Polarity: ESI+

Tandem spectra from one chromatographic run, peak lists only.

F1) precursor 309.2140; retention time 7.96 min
100.043	6
144.095	2
192.878	4
203.062	6
209.882	100
210.888	11
211.884	4
221.106	2
227.892	24
228.903	3
229.884	5
245.904	6
250.912	6

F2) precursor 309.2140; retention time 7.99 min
95.094	2
109.971	2
192.881	4
209.881	100
210.886	9
211.881	14
226.873	6
227.893	21
228.892	7
245.894	4
250.911	9
264.185	2

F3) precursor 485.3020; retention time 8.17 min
91.059	55
92.062	3
104.067	3
105.074	14
133.106	100
134.110	11
147.085	5
149.100	3

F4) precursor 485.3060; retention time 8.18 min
91.059	60
92.062	5
103.055	2
104.066	5
105.075	10
133.106	100
134.110	8
147.087	3
149.103	4

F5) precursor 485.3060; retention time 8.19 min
79.058	2
91.059	56
92.063	3
103.060	3
104.066	4
105.073	11
117.069	2
133.107	100
134.113	9
147.088	4
149.102	4

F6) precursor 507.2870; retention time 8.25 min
105.068	7
164.022	3
191.045	2
193.024	6
197.133	2
217.164	3
227.185	2
243.049	2
246.864	3
247.109	2
252.276	2
274.779	2
286.013	4
313.812	3
328.193	2
341.079	2
384.127	5
407.815	4
425.987	3
426.804	2
460.434	2
507.284	100

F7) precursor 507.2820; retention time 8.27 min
89.060	4
91.060	3
147.119	8
149.106	3
171.082	3
188.013	3
189.020	5
194.028	3
202.047	3
204.056	4
208.047	3
215.018	4
252.279	7
254.115	4
261.113	8
343.165	6
359.190	6
363.075	5
407.812	3
427.800	6
474.812	11
507.282	100

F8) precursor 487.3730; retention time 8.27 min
91.060	4
105.077	4
121.098	1
135.113	2
158.127	1
183.117	1
195.160	1
225.988	1
230.193	2
237.997	1
240.248	1
245.126	1
347.126	1
369.774	2
396.175	1
401.177	1
408.849	4
411.281	2
417.842	1
487.375	100

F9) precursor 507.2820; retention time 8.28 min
81.070	26
133.109	25
137.073	33
142.006	30
147.989	31
149.061	31
150.002	41
154.124	26
157.022	25
184.864	36
185.156	26
193.022	30
203.050	30
207.051	25
247.044	25
260.119	32
268.983	37
271.888	25
287.121	100
340.764	26
359.175	64
429.785	26

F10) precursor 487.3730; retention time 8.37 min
86.098	2
121.106	2
133.105	13
133.112	3
150.102	2
152.028	2
158.955	2
169.103	2
171.114	3
174.075	2
205.019	2
218.171	2
230.256	2
285.211	3
299.018	2
299.088	2
305.163	2
308.918	2
324.249	3
366.152	7
407.214	3
487.378	100

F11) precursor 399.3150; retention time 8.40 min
77.041	3
79.061	4
91.056	4
100.043	4
105.076	4
109.105	3
111.124	3
116.059	3
172.115	3
196.127	7
217.110	7
248.992	4
265.033	4
267.001	12
281.063	5
283.043	8
327.103	4
373.109	3
399.319	100

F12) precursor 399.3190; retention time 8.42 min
109.107	5
111.125	7
112.079	6
119.099	8
129.070	4
161.186	5
172.086	5
173.133	5
218.120	4
324.990	4
339.870	4
358.063	4
366.197	4
399.323	100

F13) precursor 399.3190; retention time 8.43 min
97.107	17
106.082	4
110.113	6
111.125	4
132.090	4
149.029	4
181.088	4
184.118	5
217.104	4
267.002	4
296.305	5
319.872	5
320.874	8
399.321	100

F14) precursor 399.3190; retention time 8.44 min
88.080	7
93.074	6
95.094	5
98.065	3
107.092	3
128.134	4
162.047	4
163.156	3
165.076	4
180.087	7
191.008	3
198.119	3
217.123	3
244.216	3
273.120	4
318.875	7
399.320	100

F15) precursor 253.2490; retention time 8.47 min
79.058	13
82.072	6
86.056	7
88.083	9
91.056	5
98.065	100
98.102	5
99.074	19
122.105	9
133.017	7
165.073	6
179.093	7
200.911	9
210.059	7
210.151	9
224.110	5

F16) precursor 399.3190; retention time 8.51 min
116.053	3
124.128	4
128.063	3
160.123	3
161.081	10
213.167	3
216.933	3
242.126	3
273.894	4
278.869	3
311.139	3
358.348	4
399.324	100

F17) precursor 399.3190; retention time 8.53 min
80.980	4
83.090	4
87.050	5
91.054	5
96.095	10
114.091	4
117.079	5
121.068	4
134.101	6
141.139	6
158.880	4
187.158	5
203.082	16
210.010	4
224.052	5
238.114	4
243.068	5
278.870	7
299.878	5
326.225	7
399.322	100

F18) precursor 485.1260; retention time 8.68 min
84.082	2
84.969	2
103.960	2
131.094	2
141.074	2
163.037	2
164.108	8
167.953	2
177.095	2
209.038	2
219.182	9
245.929	2
257.974	2
283.052	2
284.069	2
285.065	2
303.208	2
306.223	2
334.039	3
358.785	2
396.846	2
485.129	100

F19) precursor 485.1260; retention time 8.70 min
121.101	1
122.942	1
167.959	1
197.033	1
211.016	1
219.183	3
220.178	1
227.972	1
244.119	1
268.998	1
282.063	2
336.878	1
354.400	1
362.902	1
365.152	1
365.170	1
365.314	1
396.281	1
414.256	1
426.725	1
477.800	3
485.125	100

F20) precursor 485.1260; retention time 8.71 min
91.058	1
105.038	1
131.094	1
132.055	1
141.879	1
148.117	1
154.134	2
167.962	1
203.161	1
219.183	4
227.973	1
240.163	1
262.738	1
299.133	1
336.799	1
362.209	1
392.790	1
397.697	1
413.092	1
436.081	1
476.937	1
485.127	100

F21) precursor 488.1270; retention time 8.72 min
77.045	35
79.058	51
91.062	40
100.081	42
159.123	36
186.149	36
209.043	100
219.192	31
230.129	32
231.105	38
233.111	39
240.242	35
276.150	31
331.258	33
365.158	32
393.103	33
393.221	40
401.189	35
441.310	47

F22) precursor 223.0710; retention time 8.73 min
73.050	4
115.009	3
118.996	3
119.004	19
133.017	7
134.994	8
162.977	10
163.980	4
164.990	6
165.004	2
175.984	10
178.960	5
178.971	8
180.988	4
189.032	4
191.008	100
192.012	20
193.008	6
194.013	3
207.042	26
208.035	3
209.025	18

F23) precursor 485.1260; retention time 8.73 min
105.972	1
112.041	1
121.062	1
132.058	1
154.122	1
158.031	1
194.993	1
227.968	1
270.995	1
281.743	1
283.058	1
285.048	1
286.049	1
295.140	1
351.234	1
383.176	1
430.883	1
433.492	1
444.329	1
469.111	1
485.126	100

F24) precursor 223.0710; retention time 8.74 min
73.050	4
77.043	3
115.008	3
117.027	3
119.000	21
133.020	14
137.011	3
146.940	3
162.973	18
175.987	10
176.996	6
178.971	6
189.028	8
191.008	100
191.125	3
192.010	22
192.989	8
193.008	6
207.039	35
208.046	6
209.023	15
211.013	3

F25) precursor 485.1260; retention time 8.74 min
135.051	1
144.035	1
174.049	1
175.042	1
213.117	1
219.086	1
245.105	1
265.105	1
268.140	1
277.815	1
283.047	1
299.936	1
322.320	1
323.210	1
328.959	1
365.155	1
392.898	4
397.123	1
412.476	1
450.256	1
467.366	1
485.124	100

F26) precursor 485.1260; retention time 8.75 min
91.056	1
109.949	1
133.109	1
219.179	1
227.044	1
240.994	1
277.192	1
347.830	2
352.132	1
386.317	1
407.769	3
470.248	1
485.126	100

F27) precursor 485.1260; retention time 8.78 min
95.050	3
144.983	3
185.087	3
209.117	5
219.124	3
221.153	14
222.979	3
256.238	3
264.979	3
281.140	4
299.283	2
339.288	3
347.158	4
348.048	2
375.098	3
379.179	3
402.255	3
407.788	4
414.333	3
443.348	3
485.125	100

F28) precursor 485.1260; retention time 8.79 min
133.104	3
152.095	7
154.088	4
169.101	3
187.991	4
211.025	3
243.159	5
244.142	4
347.830	3
357.312	3
361.213	6
365.158	3
365.832	4
386.135	4
420.832	4
422.245	3
441.428	4
444.344	3
467.137	5
485.127	100

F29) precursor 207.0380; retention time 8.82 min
72.047	12
78.009	15
78.990	100
84.964	11
98.060	6
98.962	6
100.023	11
102.043	19
104.023	7
106.000	15
114.040	11
120.054	18
122.960	6
124.972	13
126.039	7
127.003	8
128.060	8
132.058	6
145.082	6
146.068	18
148.045	12
178.078	8

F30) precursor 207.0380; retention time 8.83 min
65.044	4
67.035	5
72.047	51
78.987	100
84.961	6
98.059	5
98.962	4
100.967	13
102.038	7
106.004	4
107.053	4
123.122	4
124.013	5
124.092	4
127.946	4
128.058	7
146.071	24
148.040	4
148.098	5
149.068	7
165.084	4
168.087	5

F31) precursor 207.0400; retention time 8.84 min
60.976	5
72.048	40
78.988	100
79.091	5
79.989	4
83.066	7
84.963	5
97.019	5
98.966	5
100.023	19
102.034	5
103.041	5
104.021	5
104.949	5
106.001	5
120.052	18
132.057	5
146.072	5
149.063	5
151.061	5
164.082	5
173.077	6

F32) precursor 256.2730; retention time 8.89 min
70.082	5
71.088	9
77.043	7
79.057	5
81.074	10
83.053	5
88.080	100
91.062	7
92.060	5
95.089	11
97.068	15
102.097	41
103.100	6
107.089	12
109.103	5
116.107	9
119.093	5
130.129	6
144.090	5
158.158	10
179.049	9
256.270	43

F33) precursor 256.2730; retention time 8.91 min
57.071	4
71.090	14
74.065	15
79.059	6
81.076	14
83.089	9
85.071	3
88.080	100
91.057	4
96.087	4
97.068	6
102.096	34
115.055	4
116.104	4
116.115	6
123.116	6
130.129	13
136.937	5
144.145	5
172.180	5
240.113	4
256.270	57

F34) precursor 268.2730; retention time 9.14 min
86.101	83
95.090	3
140.114	4
142.125	3
156.134	2
170.162	2
268.272	100

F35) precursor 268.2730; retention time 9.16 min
69.073	2
84.085	7
86.100	96
87.103	2
112.078	4
142.128	3
156.143	7
170.163	3
268.272	100

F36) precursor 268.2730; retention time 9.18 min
55.057	2
84.085	5
86.101	89
87.103	4
112.079	3
140.111	2
156.143	4
268.272	100

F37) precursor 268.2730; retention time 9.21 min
67.058	5
70.070	2
79.055	2
84.080	3
84.089	2
86.100	97
87.103	9
95.090	4
140.112	2
142.128	3
143.087	2
156.145	2
173.169	2
268.273	100

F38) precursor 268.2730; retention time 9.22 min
104.067	9
105.078	2
112.077	2
125.065	5
128.956	3
133.105	3
136.068	2
140.104	4
140.119	6
142.133	34
142.165	2
154.131	2
156.148	5
163.933	2
164.076	2
170.163	5
184.174	2
205.090	3
230.144	3
240.831	2
252.095	4
268.273	100

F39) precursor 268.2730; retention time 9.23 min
57.076	3
67.060	4
69.075	7
81.074	4
84.084	21
86.101	87
87.101	3
103.094	3
111.054	4
112.081	3
116.062	3
133.068	4
136.978	4
138.954	3
140.114	3
156.145	4
157.106	3
170.163	3
171.117	5
171.943	4
268.273	100

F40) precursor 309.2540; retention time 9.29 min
67.055	13
77.044	13
79.056	19
81.074	26
91.058	13
93.077	28
95.045	10
95.089	11
97.072	9
105.072	24
107.053	9
118.080	17
119.091	15
131.093	14
135.050	58
146.075	38
161.102	100
162.103	10
165.133	25
209.880	46
227.890	37
245.903	13

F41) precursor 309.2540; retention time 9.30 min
77.044	20
79.060	21
81.074	39
91.056	19
93.075	35
95.088	23
105.077	21
107.051	13
107.090	10
109.070	17
117.077	12
118.083	21
131.088	10
133.106	20
135.050	78
136.052	15
161.103	100
162.105	32
165.132	39
209.882	53
211.872	15
227.892	11

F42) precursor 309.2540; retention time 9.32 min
77.041	16
81.074	13
91.060	17
93.073	7
95.086	26
96.038	10
97.072	8
105.073	9
107.058	9
109.072	15
117.071	8
133.112	8
135.051	70
136.051	15
146.078	19
161.102	100
162.107	8
165.134	13
209.883	31
211.885	16
227.895	11
265.030	12

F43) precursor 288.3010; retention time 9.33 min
70.068	9
84.087	6
88.078	36
102.095	7
104.073	9
106.093	12
106.127	20
139.968	6
179.002	14
189.999	13
198.999	6
202.136	9
203.010	9
205.002	8
206.016	14
220.961	12
244.279	9
248.994	100
249.996	15
250.973	9
250.985	8
288.300	12

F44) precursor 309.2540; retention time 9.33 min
69.073	10
77.042	28
81.075	16
91.057	17
93.029	11
103.056	14
105.073	31
118.083	13
119.091	15
135.051	89
135.124	9
146.077	22
159.128	8
161.103	100
162.099	13
205.026	10
209.883	66
210.886	19
211.882	9
227.896	22
249.000	21
251.991	11

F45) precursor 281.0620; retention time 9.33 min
128.105	5
133.016	6
178.972	19
179.010	16
179.965	5
191.006	17
191.021	5
192.987	22
194.967	8
203.011	14
205.023	63
220.971	7
222.942	19
223.946	7
248.996	100
249.998	16
250.980	47
252.958	8
254.933	6
265.029	34
267.006	9
268.999	6

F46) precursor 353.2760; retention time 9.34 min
65.044	7
73.050	10
75.032	10
81.075	18
85.047	13
97.052	27
97.109	13
99.069	34
109.051	7
121.104	8
122.984	6
137.137	10
153.125	6
162.892	15
207.044	23
210.034	7
211.892	12
225.039	9
248.999	50
250.975	30
265.029	100
281.059	62

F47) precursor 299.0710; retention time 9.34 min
73.051	5
179.008	2
191.008	15
192.986	5
193.001	2
203.006	4
205.024	17
206.024	4
207.038	15
208.045	2
209.039	3
248.997	100
249.998	24
250.972	3
250.991	19
265.029	67
266.030	13
267.010	4
267.029	8
281.060	39
282.060	10
283.057	5

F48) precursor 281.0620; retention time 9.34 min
69.075	8
91.059	7
107.091	7
111.086	9
176.992	8
178.973	28
179.007	20
191.009	26
192.988	22
194.964	9
205.023	56
206.026	12
207.011	9
207.040	9
208.223	7
222.951	25
248.998	100
250.000	48
250.980	54
252.958	12
265.031	57
267.008	14

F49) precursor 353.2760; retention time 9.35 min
73.048	10
85.051	27
87.029	10
95.089	9
97.106	9
99.069	18
107.096	14
109.108	14
115.051	16
176.989	8
191.008	14
205.020	8
207.040	23
248.997	53
249.155	8
249.996	16
250.986	13
252.957	13
265.034	100
266.025	18
268.006	9
281.061	49

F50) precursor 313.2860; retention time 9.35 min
73.052	12
95.091	5
191.008	50
192.008	7
192.986	10
205.025	13
207.000	6
207.040	45
208.040	8
209.019	8
222.941	4
225.053	5
248.997	100
249.997	14
250.977	18
251.001	4
252.961	5
265.029	62
266.028	14
267.009	10
281.063	21
282.059	6

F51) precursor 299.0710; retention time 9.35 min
73.051	7
179.010	3
191.008	15
192.009	2
192.988	8
203.008	3
205.025	20
206.023	3
207.039	15
208.038	2
209.018	2
248.998	100
249.998	21
250.988	27
252.957	3
265.029	66
266.030	17
267.020	13
281.060	39
282.062	9
283.058	7

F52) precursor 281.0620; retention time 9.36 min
176.991	7
178.955	8
178.973	13
179.008	10
179.968	8
191.005	20
192.986	19
194.964	10
203.008	10
204.010	7
205.024	35
206.996	22
209.025	6
222.941	22
248.997	100
249.997	45
250.976	59
251.982	16
252.959	13
265.028	39
266.998	7
267.012	17

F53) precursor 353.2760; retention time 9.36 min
73.051	16
81.075	11
95.090	44
99.066	12
107.082	20
109.107	9
119.098	10
191.012	24
192.984	11
205.021	17
207.042	19
209.013	24
220.923	11
248.998	100
250.972	12
256.760	10
265.028	77
265.089	14
266.035	10
270.061	11
281.059	47
299.930	10

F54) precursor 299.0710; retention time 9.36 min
73.050	8
179.006	3
191.008	15
192.008	3
192.988	6
203.008	4
205.024	17
206.025	6
207.039	16
208.039	3
248.998	100
249.998	20
250.989	24
251.987	3
252.962	3
265.029	62
266.031	15
267.021	16
281.061	36
282.062	9
283.054	4

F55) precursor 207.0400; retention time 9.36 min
62.994	6
72.050	39
78.005	20
78.991	100
79.990	5
85.018	6
93.064	7
98.968	18
102.042	15
107.056	7
108.088	6
118.968	6
124.004	7
128.051	6
128.838	6
132.054	6
146.069	28
165.071	7
167.978	6
181.944	8
190.079	6
191.020	9

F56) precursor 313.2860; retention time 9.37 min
73.052	11
178.972	5
191.008	38
192.009	4
192.990	12
203.005	3
205.023	19
206.021	2
207.040	40
209.023	10
222.944	3
225.050	4
248.997	100
249.996	19
250.982	18
251.980	3
252.950	3
265.029	52
266.029	11
267.011	8
281.062	15
282.060	3

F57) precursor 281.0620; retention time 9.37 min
69.075	17
79.058	20
81.074	19
83.090	25
86.065	9
91.059	12
93.075	17
95.090	16
97.105	17
100.078	14
107.089	9
109.108	10
121.106	13
178.969	13
179.009	10
205.025	26
222.948	10
248.998	100
249.999	13
250.981	50
252.958	26
265.030	21

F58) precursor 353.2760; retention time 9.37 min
73.054	12
95.093	15
99.064	10
101.045	14
113.089	13
137.036	20
145.095	6
162.080	12
164.880	9
165.128	9
191.009	10
205.023	12
207.042	42
248.995	100
249.996	22
250.971	16
265.027	80
266.024	10
270.006	8
281.062	41
282.060	15
295.914	11

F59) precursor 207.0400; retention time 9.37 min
72.049	23
78.989	100
84.935	3
84.950	3
84.962	4
86.949	3
93.070	3
101.041	10
102.046	9
104.018	7
105.999	8
107.067	3
109.100	3
120.050	21
122.957	4
128.058	3
128.100	8
146.068	6
164.074	5
165.079	3
173.080	8
178.077	4

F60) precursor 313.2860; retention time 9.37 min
73.051	15
178.969	3
191.008	43
192.010	6
192.987	12
205.024	18
207.039	38
208.043	7
209.022	12
220.966	3
222.946	3
225.049	6
248.997	100
249.999	20
250.983	25
251.976	3
265.028	65
266.029	13
267.002	3
267.029	5
281.060	24
282.060	5
